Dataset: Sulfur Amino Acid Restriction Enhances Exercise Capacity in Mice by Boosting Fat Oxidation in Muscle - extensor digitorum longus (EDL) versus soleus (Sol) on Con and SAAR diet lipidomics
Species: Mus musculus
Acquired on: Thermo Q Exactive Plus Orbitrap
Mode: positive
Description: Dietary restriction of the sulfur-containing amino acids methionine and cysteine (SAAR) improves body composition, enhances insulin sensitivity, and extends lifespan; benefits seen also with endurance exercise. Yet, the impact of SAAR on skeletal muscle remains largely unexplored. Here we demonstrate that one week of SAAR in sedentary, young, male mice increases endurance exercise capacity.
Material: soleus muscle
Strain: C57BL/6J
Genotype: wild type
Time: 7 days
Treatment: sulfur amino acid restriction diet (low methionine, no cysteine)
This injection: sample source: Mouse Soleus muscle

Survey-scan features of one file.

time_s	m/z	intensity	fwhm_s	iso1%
1091	738.660	1.0e6	6	-
1091	608.633	9.9e5	34	47
1091	715.583	7.4e5	11	62
1091	849.753	7.3e5	8	51
1091	948.857	4.6e5	24	-
1091	784.645	4.2e5	25	-
1091	782.685	4.1e5	7	-
1092	794.722	2.7e6	10	63
1092	792.706	2.2e6	13	67
1092	748.644	1.7e6	21	-
1092	895.737	1.3e6	15	72
1092	739.664	8.3e5	7	-
1092	982.842	7.3e5	14	-
1092	940.795	5.8e5	54	51
1092	251.164	4.6e5	131	-
1092	703.653	3.4e5	212	-
1094	678.711	1.0e6	33	-
1094	913.745	9.1e5	13	39
1094	437.362	7.9e5	11	33
1094	766.776	5.6e5	106	-
1094	739.702	5.4e5	66	-
1094	917.720	4.3e5	11	-
1094	914.723	4.3e5	11	55
1094	752.675	4.3e5	7	-
1094	395.225	4.0e5	126	-
1094	874.748	3.7e5	27	-
1094	680.691	3.7e5	15	-
1095	800.667	2.8e6	10	59
1095	528.477	1.5e6	10	39
1095	511.450	1.2e6	10	41
1095	681.418	1.2e6	10	53
1095	522.560	1.2e6	10	33
1095	646.932	1.1e6	8	44
1095	605.623	1.0e6	22	42
1095	772.635	7.3e5	8	-
1095	764.676	7.2e5	6	62
1095	743.676	7.0e5	31	-
1095	798.650	4.0e5	7	-
1095	669.438	3.9e5	8	-
1095	609.666	3.5e5	6	-
1095	708.511	3.4e5	15	-
1097	746.676	2.7e6	117	47
1097	556.508	4.7e5	10	-
1097	798.691	4.7e5	107	-
1097	857.754	4.6e5	31	-
1097	598.555	4.4e5	10	-
1097	806.685	4.4e5	11	-
1097	399.177	3.8e5	45	-
1097	790.703	3.8e5	21	-
1098	806.722	2.9e6	11	52
1098	820.738	1.3e6	13	57
1098	622.649	1.2e6	22	48
1098	539.482	1.2e6	11	54
1098	774.659	1.0e6	22	59
1098	818.720	1.0e6	11	58
1098	647.982	9.1e5	11	46
1098	692.727	8.9e5	28	61
1098	741.598	6.9e5	10	57
1098	730.653	4.3e5	213	-
1098	973.003	3.6e5	8	-
1098	754.739	3.6e5	32	63
1098	603.534	3.6e5	40	-
1099	784.728	1.3e6	88	63
1099	730.681	1.0e6	79	51
1099	845.721	7.9e5	14	81
1099	944.827	7.8e5	45	-
1099	837.521	6.3e5	18	53
1099	946.807	5.4e5	18	80
1099	419.261	4.8e5	126	-
1099	546.284	3.9e5	114	-
1099	902.925	3.8e5	10	-
1101	525.466	2.3e6	11	39
1101	749.648	9.0e5	21	-
1101	542.492	6.4e5	11	40
1101	938.780	4.5e5	53	-
1101	891.568	4.2e5	11	-
1101	812.488	4.1e5	10	-
1101	836.675	3.9e5	13	59
1101	832.700	3.5e5	10	-
1101	866.708	3.4e5	13	-
1102	358.200	3.4e6	124	23
1102	759.671	2.9e6	67	46
1102	871.737	1.6e6	14	59
1102	932.826	6.4e5	20	69
1102	698.628	5.8e5	14	41
1102	814.445	5.2e5	11	-
1102	876.765	4.0e5	28	-
1104	918.811	3.3e6	22	62
1104	478.388	2.2e6	130	36
1104	828.698	1.1e6	10	55
1104	958.842	1.0e6	15	77
1104	556.529	9.6e5	10	40
1104	727.578	8.8e5	10	58
1104	939.761	7.7e5	15	60
1104	936.765	5.0e5	18	59
1104	479.319	4.2e5	138	-
1105	832.738	1.1e6	13	71
1105	893.722	6.4e5	18	-
1105	945.830	4.4e5	43	-
1105	767.615	3.9e5	13	55
1105	906.810	3.7e5	26	74
1105	902.778	3.6e5	38	51
1106	724.644	1.7e6	13	52
1106	394.221	1.7e6	123	-
1106	812.675	1.7e6	11	60
1106	972.858	7.1e5	20	64
1106	844.737	5.9e5	13	64
1106	600.556	4.5e5	25	-
1106	943.814	4.4e5	49	-
1106	377.214	3.8e5	77	-
1106	614.513	3.5e5	6	-
1106	617.586	3.4e5	6	-
1108	960.822	2.3e6	13	62
1108	901.682	1.2e6	10	78
1108	988.787	1.0e6	10	74
1108	300.232	7.4e5	10	-
1108	970.842	7.2e5	18	81
1108	946.842	6.6e5	50	66
1108	314.247	6.4e5	10	-
1108	826.690	3.8e5	25	68
1108	269.226	3.6e5	11	-
1108	255.210	3.5e5	8	-
1109	451.487	7.6e5	10	-
1109	832.882	6.4e5	17	63
1109	934.841	4.7e5	22	-
1109	468.513	4.3e5	8	-
1111	376.211	1.7e6	124	-
1111	539.482	1.3e6	8	40
1111	641.302	8.8e5	161	-
1111	858.753	8.2e5	10	66
1111	892.722	7.5e5	13	-
1111	869.799	6.9e5	10	-
1111	833.604	6.1e5	6	-
1111	942.811	6.1e5	47	-
1111	840.763	5.6e5	10	-
1111	793.631	4.4e5	7	-
1111	550.591	3.9e5	10	-
1111	862.693	3.6e5	14	62
1112	750.660	3.2e6	11	50
1112	782.722	7.6e5	13	53
1112	654.602	7.0e5	8	47
1112	919.739	6.0e5	21	49
1112	870.754	5.1e5	11	47
1112	464.373	4.6e5	130	-
1112	882.769	3.9e5	15	-
1112	796.739	3.9e5	6	-
1112	984.857	3.5e5	11	90
1113	776.676	2.7e6	14	59
1113	572.539	2.7e6	13	39
1113	894.811	2.6e6	11	62
1113	607.493	9.4e5	7	51
1113	465.502	6.6e5	22	-
1113	974.872	3.8e5	52	-
1115	540.534	1.0e6	8	37
1115	555.513	5.3e5	10	-
1115	960.856	4.4e5	36	-
1115	922.841	4.2e5	63	-
1115	808.703	3.8e5	10	-
1116	642.481	2.4e6	17	25
1116	808.739	1.8e6	14	47
1116	918.739	9.0e5	18	-
1116	833.584	9.0e5	11	-
1116	598.576	8.9e5	10	52
1116	251.127	7.7e5	10	-
1116	599.554	7.7e5	10	-
1116	617.456	7.3e5	8	-
1116	818.733	5.9e5	18	49
1116	581.549	5.6e5	8	-
1116	409.382	5.3e5	7	-
1116	631.471	4.5e5	8	-
1116	590.427	4.1e5	10	-
1116	395.366	4.1e5	10	-
1116	951.881	4.0e5	11	-
1116	275.127	4.0e5	7	-
1118	645.487	3.1e6	11	43
1118	603.440	2.9e6	10	41
1118	535.377	2.7e6	11	38
1118	467.315	2.6e6	10	46
1118	509.362	1.9e6	10	39
1118	854.700	1.8e6	11	67
1118	399.252	1.8e6	11	29
1118	441.299	1.7e6	10	34
1118	884.712	1.7e6	11	59
1118	591.440	1.7e6	10	39
1118	455.314	1.5e6	11	34
1118	523.377	1.5e6	11	45
1118	811.916	1.4e6	11	78
1118	826.668	1.4e6	11	56
1118	659.503	1.3e6	11	57
1118	926.720	1.2e6	11	76
1118	331.189	1.1e6	11	22
1118	373.236	9.3e5	11	-
1118	263.127	8.6e5	11	-
1118	699.533	8.6e5	11	69
1118	327.304	8.4e5	10	-
1118	813.407	8.1e5	6	61
1118	507.346	8.0e5	8	-
1118	575.409	7.8e5	8	-
1118	387.252	7.1e5	8	-
1118	545.507	7.0e5	10	-
1118	940.738	6.7e5	8	62
1118	910.726	6.7e5	11	63
1118	727.563	5.9e5	7	-
1118	319.189	5.6e5	10	-
1118	968.910	5.3e5	11	73
1118	481.330	5.2e5	8	-
1118	669.629	5.2e5	29	-
1118	439.283	5.2e5	8	-
1118	549.393	5.0e5	8	-
1118	341.319	4.8e5	10	-
1118	666.599	4.6e5	89	-
1118	937.822	4.6e5	36	-
1118	273.257	4.5e5	13	-
1118	589.424	4.5e5	8	-
1118	893.672	4.1e5	7	-
1118	313.288	4.0e5	8	-
1118	453.299	3.8e5	8	-
1118	827.650	3.6e5	6	-
1118	381.241	3.6e5	6	-
1118	257.226	3.4e5	11	-
1119	713.549	3.2e6	10	52
1119	891.696	2.7e6	11	62
1119	577.424	2.0e6	10	40
1119	671.502	1.4e6	11	60
1119	920.825	1.3e6	33	55
1119	777.616	1.2e6	10	60
1119	763.602	1.2e6	8	-
1119	813.386	9.5e5	10	57
1119	922.729	8.2e5	11	64
1119	739.565	7.7e5	10	64
1119	259.241	6.9e5	11	-
1119	477.445	6.5e5	8	-
1119	834.719	5.7e5	13	51
1119	905.713	5.3e5	10	-
1119	637.623	5.2e5	29	-
1119	685.517	4.9e5	7	61
1119	463.429	4.4e5	8	-
1119	563.408	4.3e5	7	-
1119	495.346	4.0e5	8	-
1119	413.268	3.8e5	7	-
1119	521.362	3.7e5	7	-
1119	878.780	3.5e5	15	-
1120	802.692	3.1e6	18	55
1120	936.742	8.1e5	11	67
1120	619.638	6.5e5	32	48
1120	904.795	4.0e5	17	89
1120	657.487	3.7e5	6	-
1120	667.661	3.6e5	58	-
1122	838.690	1.7e6	22	70
1122	842.665	6.8e5	8	63
1122	637.668	5.2e5	17	-
1122	748.827	3.4e5	25	68
1123	611.456	1.7e6	8	45
1123	820.736	1.5e6	15	61
1123	888.707	3.6e5	17	60
1123	961.861	3.4e5	22	-
1124	846.753	2.3e6	14	61
1124	726.659	6.9e5	13	49
1124	769.631	6.7e5	10	49
1124	706.742	6.2e5	64	60
1124	850.775	3.6e5	8	-
1124	884.767	3.5e5	10	-
1124	395.225	3.5e5	28	-
1124	938.780	3.5e5	11	-
1126	550.591	1.2e6	10	46
1126	547.471	3.8e5	11	-
1126	637.696	3.6e5	7	-
1127	944.754	1.4e6	13	61
1127	650.680	1.1e6	26	46
1127	633.653	6.6e5	21	-
1127	919.599	3.7e5	8	-
1129	843.717	5.4e5	11	-
1129	865.552	4.4e5	14	-
1129	904.758	3.4e5	11	-
1130	752.675	3.0e6	13	51
1130	795.646	1.5e6	8	57
1130	720.758	9.6e5	39	54
1130	852.706	7.2e5	11	59
1130	251.163	4.7e5	26	-
1130	798.691	4.2e5	18	-
1131	872.768	3.0e6	14	61
1131	556.508	1.4e6	10	43
1131	539.482	9.8e5	10	43
1131	436.268	9.7e5	28	-
1131	466.258	8.0e5	29	-
1131	570.545	7.4e5	8	-
1131	584.540	6.5e5	8	47
1131	910.784	4.7e5	28	-
1131	626.587	4.5e5	10	-
1131	780.755	4.0e5	92	46
1131	845.661	3.8e5	13	-
1133	567.513	1.7e6	8	42
1133	592.508	1.0e6	13	36
1134	929.713	1.8e6	8	64
1134	418.258	1.8e6	28	26
1134	584.560	1.7e6	10	40
1134	484.268	6.8e5	26	36
1134	946.740	5.4e5	7	-
1134	418.221	5.2e5	32	-
1134	754.738	4.0e5	42	-
1136	821.661	3.4e6	8	50
1136	553.497	2.7e6	8	47
1136	478.315	1.4e6	31	30
1136	570.524	1.0e6	10	32
1136	492.404	8.5e5	57	30
1136	820.718	8.4e5	10	-
1136	759.716	8.1e5	192	-
1136	914.722	7.5e5	15	59
1136	258.279	5.9e5	194	-
1136	858.753	5.6e5	13	-
1136	713.654	5.6e5	61	-
1136	512.300	5.6e5	162	-
1136	874.930	5.0e5	18	76
1136	871.677	4.6e5	17	70
1136	930.773	3.7e5	11	63
1136	817.454	3.6e5	6	-
1136	599.503	3.4e5	10	-
1136	906.811	3.4e5	14	-
1136	796.736	3.4e5	7	-
1137	810.754	1.7e6	10	57
1137	824.769	8.6e5	10	64
1137	377.214	4.3e5	25	-
1137	265.252	3.8e5	180	-
1138	783.672	2.0e6	32	57
1138	797.687	9.8e5	24	-
1138	734.774	8.4e5	36	49
1138	878.722	8.4e5	11	64
1140	822.753	1.9e6	10	51
1140	775.710	1.6e6	50	-
1140	479.518	8.4e5	22	34
1140	495.440	7.8e5	18	-
1140	467.409	5.3e5	8	-
1140	791.732	5.1e5	49	-
1140	762.842	4.8e5	18	61
1140	838.749	4.4e5	8	61
1140	526.316	3.9e5	163	-
1140	790.836	3.9e5	31	-
1141	924.800	2.1e6	15	79
1141	847.676	2.1e6	10	47
1141	871.758	1.2e6	6	-
1141	771.646	9.1e5	8	53
1141	496.544	5.7e5	10	37
1141	897.692	4.5e5	15	74
1141	825.694	3.9e5	6	-
1141	908.752	3.7e5	8	-
1143	798.674	2.1e6	8	63
1143	648.673	3.6e5	19	-
1144	521.456	2.8e6	15	37
1144	568.565	9.2e5	10	36
1144	493.424	8.8e5	11	36
1144	550.555	7.0e5	10	33
1144	990.753	3.9e5	8	-
1145	797.661	1.8e6	10	-
1145	549.487	9.0e5	13	31
1145	791.990	6.7e5	10	-
1145	635.523	5.7e5	8	-
1145	626.607	5.6e5	11	-
1145	906.774	4.6e5	11	78
1145	533.527	4.6e5	11	-
1145	496.443	3.7e5	13	-
1145	626.587	3.5e5	6	-
1147	940.738	1.5e6	14	77
1147	510.560	1.2e6	8	24
1147	834.754	9.2e5	11	80
1147	493.533	9.1e5	14	44
1147	619.515	5.7e5	105	-
1147	647.669	5.3e5	31	-
1147	571.471	5.1e5	14	-
1147	279.158	4.9e5	204	-
1147	936.799	4.9e5	22	89
1147	679.714	4.7e5	35	-
1148	950.815	1.7e6	14	65
1148	873.691	1.5e6	8	65
1148	754.690	1.5e6	13	47
1148	575.503	9.0e5	13	43
1148	664.696	8.8e5	31	50
1148	954.839	8.5e5	8	-
1148	865.769	6.6e5	10	-
1148	745.700	6.5e5	177	-
1148	851.710	5.7e5	7	-
1148	904.736	4.9e5	15	68
1150	966.752	2.1e6	11	62
1150	880.737	1.7e6	13	51
1150	923.770	1.5e6	14	-
1150	519.440	1.4e6	11	39
1150	748.790	8.4e5	33	-
1150	819.464	7.5e5	10	-
1150	661.684	5.6e5	28	-
1151	823.677	2.5e6	8	54
1151	859.747	2.2e6	11	34
1151	860.768	1.3e6	10	69
1151	758.567	1.1e6	10	-
1151	786.600	9.3e5	6	-
1151	760.583	8.5e5	10	-
1151	946.805	8.0e5	10	32
1151	932.787	7.2e5	8	81
1151	962.815	6.9e5	17	84
1151	801.695	6.5e5	11	-
1151	753.763	5.8e5	99	-
1151	601.518	5.0e5	13	-
